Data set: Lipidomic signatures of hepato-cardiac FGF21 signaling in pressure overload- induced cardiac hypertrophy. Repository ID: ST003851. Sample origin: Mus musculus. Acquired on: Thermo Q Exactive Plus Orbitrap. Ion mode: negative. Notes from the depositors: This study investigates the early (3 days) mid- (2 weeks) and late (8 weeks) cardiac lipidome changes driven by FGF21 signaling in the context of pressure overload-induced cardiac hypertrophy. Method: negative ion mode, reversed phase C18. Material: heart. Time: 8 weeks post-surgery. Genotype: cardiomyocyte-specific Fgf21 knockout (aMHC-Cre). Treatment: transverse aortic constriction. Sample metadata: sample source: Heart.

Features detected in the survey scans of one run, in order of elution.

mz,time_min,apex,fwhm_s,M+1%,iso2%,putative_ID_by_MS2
204.940,7.69,6.4e5,38,-,-,
832.551,7.70,2.6e6,9,57,17,
162.892,7.70,1.2e6,22,-,-,
156.893,7.70,7.8e5,3,-,-,
774.546,7.73,1.4e6,8,70,15,
190.887,7.73,1.0e6,20,-,-,
187.888,7.73,6.5e5,23,-,-,
798.545,7.73,6.3e5,8,-,-,
164.894,7.73,6.3e5,18,-,-,
184.889,7.73,5.6e5,25,-,-,
158.892,7.73,5.5e5,15,-,-,
155.886,7.73,4.6e5,14,-,-,
160.891,7.75,1.1e6,15,-,-,
159.893,7.75,1.0e6,23,-,-,
156.893,7.75,8.6e5,6,-,-,
799.549,7.75,6.5e5,8,47,-,
161.893,7.75,6.4e5,9,-,-,
188.887,7.75,6.1e5,22,-,-,
192.889,7.75,5.8e5,7,-,-,
741.527,7.75,4.8e5,7,-,-,
158.885,7.75,4.5e5,19,-,-,
222.878,7.75,4.4e5,20,-,-,
878.592,7.76,2.1e8,10,56,17,
868.564,7.76,6.9e5,9,42,35,
161.884,7.76,6.1e5,25,-,-,
895.582,7.76,5.8e5,12,62,-,
186.887,7.76,4.4e5,25,-,-,
818.571,7.78,2.2e6,9,52,21,C47H82NO8P [M-H]-
788.581,7.78,1.2e6,13,-,-,
722.514,7.80,3.5e7,6,42,10,
775.597,7.81,4.7e6,11,49,14,SM 36:1;O2; C41H83N2O6P [M+HCOO]-
789.585,7.81,6.1e5,11,-,-,
822.439,7.84,5.7e5,7,65,29,
904.608,7.85,1.4e6,10,51,-,
752.524,7.86,1.6e6,8,51,14,PE 37:4; C42H76NO8P [M-H]-
748.529,7.89,2.8e7,8,48,12,C43H76NO7P [M-H]-
848.455,7.90,8.9e5,7,55,23,
778.561,7.92,3.5e7,9,47,11,
766.540,7.92,5.9e5,9,57,19,
834.765,7.92,5.0e5,9,57,28,
760.529,7.93,2.1e6,9,50,14,
190.887,8.00,5.7e5,5,-,-,
159.893,8.08,5.6e5,15,-,-,
156.894,8.09,5.4e5,5,-,-,
774.545,8.10,4.3e6,11,48,13,
190.887,8.15,5.7e5,13,-,-,
803.621,8.15,5.1e5,9,-,-,
204.940,8.16,5.8e5,13,-,-,
698.514,8.17,6.9e6,9,44,10,
804.577,8.19,4.7e7,14,48,13,
801.614,8.19,4.2e6,10,44,-,SM 38:2;O2; C43H85N2O6P [M+HCOO]-
744.556,8.19,4.6e5,16,49,18,
156.894,8.20,5.6e5,7,-,-,
818.571,8.20,4.7e5,10,57,17,
728.524,8.23,5.4e5,10,46,14,PE 35:2; C40H76NO8P [M-H]-
750.545,8.25,1.3e6,11,49,15,
159.893,8.26,5.1e5,7,-,-,
760.529,8.28,6.9e6,10,48,12,C44H76NO7P [M-H]-
582.511,8.30,2.0e6,7,35,7,
794.571,8.37,7.5e5,9,45,-,
854.592,8.39,7.2e7,11,52,15,PC 38:4; C46H84NO8P [M+HCOO]-
724.529,8.42,1.9e6,14,45,12,C41H76NO7P [M-H]-
962.421,8.47,1.0e6,15,-,-,
890.465,8.48,9.4e6,12,-,-,
965.421,8.48,1.4e6,16,-,-,
964.419,8.48,6.9e5,15,-,-,
888.471,8.48,5.7e5,12,-,-,
968.420,8.51,1.9e6,17,52,-,
906.460,8.51,7.0e5,15,74,31,
966.420,8.52,1.8e6,15,-,-,
790.540,8.54,3.6e8,10,49,14,PE 40:6; C45H78NO8P [M-H]-
880.608,8.54,1.2e7,13,53,16,
891.468,8.54,5.3e6,13,35,8,
967.421,8.55,1.3e6,16,-,-,
970.423,8.55,8.1e5,16,60,19,
963.424,8.55,5.9e5,16,-,-,
788.546,8.58,6.0e5,8,51,-,
816.555,8.59,6.2e6,5,50,14,
748.530,8.65,2.6e6,12,50,17,
892.608,8.65,7.1e5,9,53,13,
690.509,8.65,4.6e5,8,49,-,
939.470,8.65,4.4e5,27,-,-,
608.527,8.69,5.5e5,7,39,-,
775.550,8.71,2.0e6,14,46,13,PG 36:1; C42H81O10P [M-H]-
190.887,8.72,5.6e5,11,-,-,
159.893,8.72,5.5e5,12,-,-,
204.940,8.73,5.3e5,8,-,-,
862.598,8.76,3.0e6,10,54,17,
156.894,8.76,4.5e5,12,-,-,
830.593,8.80,5.6e7,12,50,14,PC 36:2; C44H84NO8P [M+HCOO]-
159.893,8.80,6.3e5,17,-,-,
724.530,8.80,5.4e5,10,46,-,
204.940,8.81,5.2e5,13,-,-,
770.572,8.81,4.8e5,12,52,-,
187.888,8.81,4.4e5,30,-,-,
717.528,8.83,9.5e5,14,21,5,
162.892,8.83,8.2e5,30,-,-,
716.525,8.87,2.1e6,15,-,-,PE 34:1; C39H76NO8P [M-H]-
856.609,8.88,1.4e6,13,51,16,
892.609,8.98,4.6e6,12,58,17,PC 41:6; C49H86NO8P [M+HCOO]-
736.530,8.98,5.9e5,9,45,13,
915.470,9.04,5.0e5,17,60,-,
200.858,9.05,5.4e5,7,-,-,
766.540,9.09,8.5e7,10,48,12,
866.465,9.09,4.7e6,8,58,16,
789.613,9.09,1.5e6,14,48,12,SM 37:1;O2; C42H85N2O6P [M+HCOO]-
942.421,9.09,9.5e5,9,70,-,
941.421,9.09,8.2e5,8,-,-,
938.422,9.09,5.9e5,9,46,64,
762.546,9.09,5.2e5,11,51,14,
944.421,9.10,1.1e6,9,40,43,
200.858,9.11,6.3e5,2,-,-,
762.567,9.16,4.5e5,18,46,-,
180.858,9.18,5.1e5,16,-,-,
792.556,9.20,1.4e7,9,49,13,
246.824,9.25,5.2e5,14,-,-,
200.858,9.29,9.8e5,14,-,-,
242.906,9.29,4.5e5,11,-,-,
804.556,9.30,1.5e6,10,48,12,
864.614,9.30,1.2e6,11,59,17,C49H87NO9P-
325.185,9.30,1.0e6,71,-,-,
162.892,9.30,7.4e5,24,-,-,
159.893,9.32,5.4e5,26,-,-,
906.625,9.36,8.0e5,10,55,17,PC 42:6; C50H88NO8P [M+HCOO]-
788.582,9.38,1.0e6,11,48,12,
818.593,9.38,9.6e5,16,49,11,
880.608,9.42,5.5e6,10,54,15,
856.608,9.48,4.4e6,13,51,14,PC 38:3; C46H86NO8P [M+HCOO]-
815.629,9.48,6.3e5,12,58,17,SM 39:2;O2; C44H87N2O6P [M+HCOO]-
742.540,9.50,2.0e7,12,43,12,
764.582,9.50,1.4e6,15,46,12,
842.465,9.53,1.1e6,10,63,19,
890.465,9.55,6.4e5,11,74,28,
776.551,9.57,2.1e7,10,-,-,
874.470,9.57,9.5e6,9,-,-,
952.426,9.57,2.2e6,12,42,41,
876.476,9.57,1.7e6,9,-,-,
750.545,9.57,1.4e6,11,54,13,
768.557,9.57,1.1e6,9,48,-,
778.557,9.57,6.5e5,8,13,-,
774.545,9.61,1.6e8,9,51,-,
875.473,9.61,5.9e6,9,-,-,
777.553,9.61,3.8e6,8,-,-,
950.426,9.61,1.8e6,12,77,-,
949.426,9.61,1.3e6,12,-,-,
946.426,9.61,1.1e6,12,50,66,
613.516,9.61,1.1e6,9,33,12,
872.476,9.61,5.5e5,9,45,-,
596.526,9.62,8.5e6,9,38,8,
780.554,9.63,7.1e5,6,64,14,
710.504,9.63,4.7e5,7,44,-,
800.561,9.65,2.7e6,9,55,15,C47H80NO7P [M-H]-
923.474,9.65,5.9e5,20,59,-,
745.611,9.66,7.2e5,19,-,-,
180.858,9.69,5.2e5,20,-,-,
325.185,9.70,1.1e6,105,-,-,
804.556,9.72,8.8e6,9,51,13,PE 41:6; C46H80NO8P [M-H]-
868.609,9.79,1.8e6,13,53,16,PC 39:4; C47H86NO8P [M+HCOO]-
791.601,9.81,4.6e5,19,-,-,
790.598,9.87,9.9e5,21,-,-,
244.897,9.92,8.7e5,19,-,-,
242.906,9.92,7.2e5,36,-,-,
894.625,9.92,5.2e5,12,56,17,PC 41:5; C49H88NO8P [M+HCOO]-
245.895,9.92,5.1e5,18,-,-,
243.899,9.97,1.2e6,18,-,-,
243.824,9.99,6.1e5,40,-,-,
200.858,10.01,1.8e6,41,-,-,
199.850,10.01,5.4e5,34,-,-,
776.562,10.02,4.7e6,10,48,13,
246.824,10.14,9.7e5,40,-,-,
336.856,10.14,4.8e5,40,-,-,
244.823,10.15,6.2e5,41,-,-,
792.557,10.17,1.4e7,11,49,-,PE 40:5; C45H80NO8P [M-H]-
700.530,10.19,2.5e6,12,42,11,C39H76NO7P [M-H]-
768.556,10.23,3.0e6,11,50,12,
844.609,10.23,1.2e6,12,51,16,PC 37:2; C45H86NO8P [M+HCOO]-
240.825,10.23,5.7e5,40,-,-,
190.887,10.29,6.5e5,55,-,-,
750.546,10.34,1.7e7,11,47,12,C43H78NO7P [M-H]-
882.624,10.34,1.5e6,12,51,19,
906.624,10.39,1.5e6,12,57,16,PC 42:6; C50H88NO8P [M+HCOO]-
745.611,10.44,4.9e5,19,40,-,
803.630,10.46,1.7e7,13,49,13,SM 38:1;O2; C43H87N2O6P [M+HCOO]-
204.940,10.46,4.8e5,51,-,-,
876.486,10.46,4.5e5,7,59,22,
776.561,10.47,1.4e7,11,50,14,C45H80NO7P [M-H]-
780.556,10.47,1.8e6,10,52,13,
829.645,10.47,6.0e5,13,54,15,SM 40:2;O2; C45H89N2O6P [M+HCOO]-
859.589,10.49,7.2e5,59,-,-,
190.887,10.53,5.7e5,3,-,-,
860.592,10.54,4.4e5,64,-,-,
816.614,10.55,6.5e5,17,-,-,
806.593,10.64,6.4e6,13,48,12,
190.887,10.67,6.2e5,15,-,-,
243.899,10.68,5.0e5,10,-,-,
818.572,10.72,4.5e5,11,51,14,
204.940,10.77,5.2e5,20,-,-,
855.661,10.84,2.2e6,13,-,-,SM 42:3;O2; C47H91N2O6P [M+HCOO]-
726.546,10.86,8.8e6,13,45,11,C41H78NO7P [M-H]-
856.664,10.88,1.1e6,13,29,-,
752.561,10.88,9.9e5,13,42,13,
834.615,10.90,2.1e6,24,18,-,
756.556,10.94,4.6e5,11,-,-,
832.609,10.95,1.5e7,24,50,-,
829.646,10.95,4.0e6,13,49,15,SM 40:2;O2; C45H89N2O6P [M+HCOO]-
778.577,10.99,1.1e6,12,52,16,C45H82NO7P [M-H]-
788.561,11.02,1.1e6,12,48,14,
794.572,11.09,1.8e6,11,48,13,C45H82NO8P [M-H]-
610.542,11.12,1.2e6,11,42,10,
818.572,11.16,2.3e6,10,52,14,PE 42:6; C47H82NO8P [M-H]-
204.940,11.18,5.4e5,113,-,-,
882.625,11.26,5.3e5,17,63,-,PC 40:4; C48H88NO8P [M+HCOO]-
858.624,11.39,2.1e6,18,52,15,PC 38:2; C46H88NO8P [M+HCOO]-
718.541,11.39,1.4e6,12,42,9,PE 34:0; C39H78NO8P [M-H]-
728.561,11.39,1.2e6,13,43,11,
776.561,11.54,1.2e6,13,51,12,C45H80NO7P [M-H]-
817.645,11.61,7.6e5,14,54,15,SM 39:1;O2; C44H89N2O6P [M+HCOO]-
199.850,11.63,6.0e5,35,-,-,
636.558,11.65,1.4e6,10,41,8,
744.556,11.75,3.7e6,16,45,11,
243.824,11.77,7.4e5,118,9,-,
336.856,11.83,5.9e5,120,-,-,
242.906,11.84,9.1e5,118,-,-,
199.850,11.84,7.3e5,38,-,-,
190.887,11.84,7.1e5,141,-,-,
843.661,11.97,7.2e5,14,49,13,
794.572,12.02,5.8e5,12,54,-,PE 40:4; C45H82NO8P [M-H]-
817.646,12.08,6.1e6,16,51,13,SM 39:1;O2; C44H89N2O6P [M+HCOO]-
770.572,12.16,6.7e5,13,47,14,PE 38:2; C43H82NO8P [M-H]-
156.894,12.16,6.0e5,182,-,-,
188.887,12.17,4.9e5,211,-,-,
161.884,12.23,4.5e5,210,-,-,
160.892,12.32,6.4e5,215,-,-,
243.899,12.33,3.0e6,83,-,-,
199.850,12.36,6.6e5,4,-,-,
162.892,12.37,9.1e5,215,-,-,
245.895,12.39,1.1e6,83,-,-,
244.823,12.45,7.5e5,118,-,-,
199.850,12.48,6.5e5,7,-,-,
201.858,12.48,4.5e5,117,-,-,
200.858,12.49,2.0e6,118,-,-,
240.825,12.49,6.6e5,64,7,63,
846.624,12.49,5.2e5,27,52,-,PC 37:1; C45H88NO8P [M+HCOO]-
828.592,12.57,8.4e5,13,51,16,
778.577,12.58,1.1e6,14,49,14,
804.583,12.61,1.7e6,14,18,-,
859.588,12.65,4.6e5,18,64,19,
802.577,12.66,1.2e7,14,49,-,C47H82NO7P [M-H]-
843.661,12.66,1.3e6,18,53,16,SM 41:2;O2; C46H91N2O6P [M+HCOO]-
246.824,12.66,1.1e6,118,-,-,
199.850,12.67,6.2e5,15,-,-,
204.940,12.79,5.1e5,8,-,-,
187.888,12.79,4.4e5,154,-,-,
199.850,12.83,6.6e5,8,-,-,
792.613,12.85,4.7e5,32,-,-,C43H87NO9P-
159.893,12.87,6.2e5,209,-,-,
204.940,12.87,5.0e5,5,-,-,
244.897,12.99,3.8e6,18,-,-,
198.903,12.99,1.4e6,17,-,-,
217.878,13.01,4.9e5,25,-,-,
243.899,13.03,7.7e6,13,-,-,
245.895,13.03,3.1e6,12,-,-,
702.545,13.03,1.7e6,7,43,10,
325.185,13.05,2.0e6,49,-,-,
780.592,13.06,1.0e6,5,46,12,
818.630,13.09,5.6e5,10,51,18,
667.564,13.11,4.4e5,4,41,-,
728.561,13.13,4.0e6,5,46,11,
650.574,13.13,1.6e6,4,44,10,C40H76NO5-
158.081,13.14,6.1e5,33,-,-,
857.676,13.18,4.9e7,5,53,16,SM 42:2;O2; C47H93N2O6P [M+HCOO]-
778.576,13.18,7.0e6,6,48,12,C45H82NO7P [M-H]-
874.666,13.18,1.1e6,6,60,18,
797.658,13.18,5.8e5,5,48,-,
581.527,13.18,4.8e5,22,34,-,
831.661,13.20,7.2e7,6,51,14,
804.592,13.20,3.4e6,6,56,15,
158.974,13.20,2.1e6,376,-,-,
762.601,13.20,1.8e6,9,43,11,
745.611,13.20,1.8e6,7,32,22,
859.588,13.20,1.3e6,9,58,22,
729.616,13.20,1.0e6,13,52,11,
843.593,13.20,7.6e5,15,58,18,
725.642,13.20,7.5e5,7,37,-,
945.638,13.20,7.0e5,7,53,25,
742.632,13.20,5.7e5,8,49,-,
1027.867,13.20,5.2e5,7,72,34,
1044.857,13.20,4.4e5,9,61,24,
848.650,13.22,1.7e6,7,53,16,
771.641,13.22,9.4e5,6,55,13,
821.632,13.22,6.4e5,7,37,40,
746.606,13.22,5.7e5,23,66,-,
834.624,13.24,1.7e6,6,49,15,
730.577,13.25,1.0e6,7,47,-,C41H82NO7P [M-H]-
860.639,13.26,7.1e6,6,52,14,
754.576,13.29,5.6e6,5,49,12,C43H81NO7P-
780.592,13.29,2.0e6,4,46,13,
806.608,13.31,7.1e5,5,51,-,
846.602,13.34,4.6e5,4,62,-,
638.574,13.37,1.3e7,4,42,8,
655.564,13.37,3.4e6,4,46,8,
752.551,13.37,7.0e5,4,57,-,
628.545,13.37,5.5e5,4,-,-,
756.592,13.40,1.1e6,4,52,10,
200.858,13.40,1.0e6,11,-,-,
746.572,13.40,7.8e5,5,43,-,
246.824,13.40,4.9e5,15,-,-,
772.587,13.41,6.1e6,5,44,11,PE 38:1; C43H84NO8P [M-H]-
854.674,13.41,9.3e5,5,-,-,
828.658,13.44,2.7e6,4,48,-,
845.648,13.44,1.0e6,4,48,-,
690.605,13.46,4.5e6,4,45,-,
859.692,13.46,1.4e6,6,53,-,
707.595,13.46,1.4e6,4,41,-,
664.590,13.47,1.1e7,4,45,10,
681.580,13.47,3.3e6,4,40,-,
833.677,13.47,1.5e6,5,46,13,
778.567,13.47,7.4e5,4,54,-,
204.940,13.47,6.4e5,52,-,-,
886.656,13.47,5.8e5,7,57,15,PC 40:2; C48H92NO8P [M+HCOO]-
654.561,13.47,5.5e5,4,-,-,
243.899,13.48,6.8e6,11,-,-,
245.895,13.48,2.5e6,11,-,-,
244.897,13.48,1.2e6,10,10,9,
198.903,13.48,5.0e5,10,-,-,
822.603,13.50,4.7e5,4,53,-,PE 42:4; C47H86NO8P [M-H]-
871.692,13.52,7.4e5,5,53,17,SM 43:2;O2; C48H95N2O6P [M+HCOO]-
845.676,13.55,2.8e7,5,52,15,
862.666,13.56,1.4e6,6,49,16,
830.608,13.62,4.5e5,4,57,-,
243.899,13.69,8.3e6,14,-,-,
245.895,13.69,3.1e6,14,-,-,
678.605,13.69,5.6e5,4,47,-,
652.589,13.71,3.3e6,5,43,10,
244.897,13.71,2.0e6,13,-,-,
669.580,13.71,1.0e6,5,40,-,
200.858,13.71,8.1e5,17,-,-,
198.903,13.71,7.7e5,13,-,-,
820.645,13.71,4.8e5,9,43,16,
756.592,13.72,1.0e6,6,46,13,
730.577,13.72,7.2e5,5,46,-,
842.674,13.73,1.0e6,4,50,16,
325.185,13.75,2.1e6,4,-,-,
678.605,13.78,4.4e6,4,44,9,
695.595,13.79,1.4e6,4,44,10,
859.692,13.85,2.1e7,5,54,15,
876.682,13.85,1.3e6,7,51,14,
158.081,13.85,6.9e5,40,-,-,
158.081,13.93,6.7e5,6,-,-,
692.621,13.97,9.5e6,4,47,11,
709.611,13.97,3.1e6,4,40,-,
806.598,13.97,7.4e5,4,61,-,
201.940,13.97,5.5e5,62,-,-,
202.939,13.97,5.5e5,84,-,-,
198.941,13.97,5.1e5,60,-,-,
682.591,13.97,4.7e5,4,-,-,
204.940,13.98,7.4e5,51,-,-,
656.576,13.98,6.1e5,4,44,-,
666.605,14.00,1.3e7,5,45,11,
683.595,14.00,3.8e6,5,43,11,
780.582,14.00,7.9e5,4,56,-,
856.689,14.02,1.6e6,4,51,-,
873.680,14.02,6.0e5,4,51,-,
158.081,14.06,5.8e5,14,-,-,
692.621,14.07,4.5e6,4,48,10,
709.611,14.07,1.6e6,4,46,9,
873.708,14.16,7.4e5,7,59,17,
190.887,14.20,5.6e5,21,-,-,
246.824,14.22,5.8e5,55,-,-,
156.894,14.25,5.7e5,81,-,-,
697.611,14.27,1.9e6,3,46,11,
680.621,14.29,7.9e6,5,45,9,C42H82NO5-
325.185,14.30,2.5e6,83,-,-,
1009.749,14.30,1.2e6,5,61,22,C58H106O11P-
609.558,14.30,6.7e5,5,-,-,
243.899,14.33,1.7e7,11,-,-,
245.895,14.33,6.5e6,11,-,-,
244.897,14.33,5.7e6,8,5,4,
198.903,14.33,2.1e6,8,-,-,
217.878,14.33,1.6e6,6,-,-,
200.858,14.33,1.1e6,43,-,-,
171.884,14.33,1.1e6,6,-,-,
1028.770,14.33,1.0e6,5,58,20,
190.858,14.33,8.9e5,6,-,-,
247.892,14.33,8.9e5,12,-,-,
216.880,14.33,8.4e5,6,-,-,
192.855,14.33,5.8e5,5,-,-,
197.851,14.33,5.3e5,6,-,-,
219.875,14.33,5.0e5,6,-,-,
170.832,14.33,4.5e5,6,-,-,
694.636,14.54,6.7e6,4,46,11,
711.627,14.54,2.1e6,4,44,11,
808.614,14.54,4.8e5,4,57,-,
243.899,14.72,1.5e7,5,-,-,
245.895,14.72,5.8e6,5,-,-,
244.897,14.72,3.7e6,5,8,7,
180.858,14.72,1.5e6,11,-,-,
198.903,14.72,1.4e6,5,-,-,
217.878,14.72,1.2e6,5,-,-,
178.858,14.72,1.0e6,11,-,-,
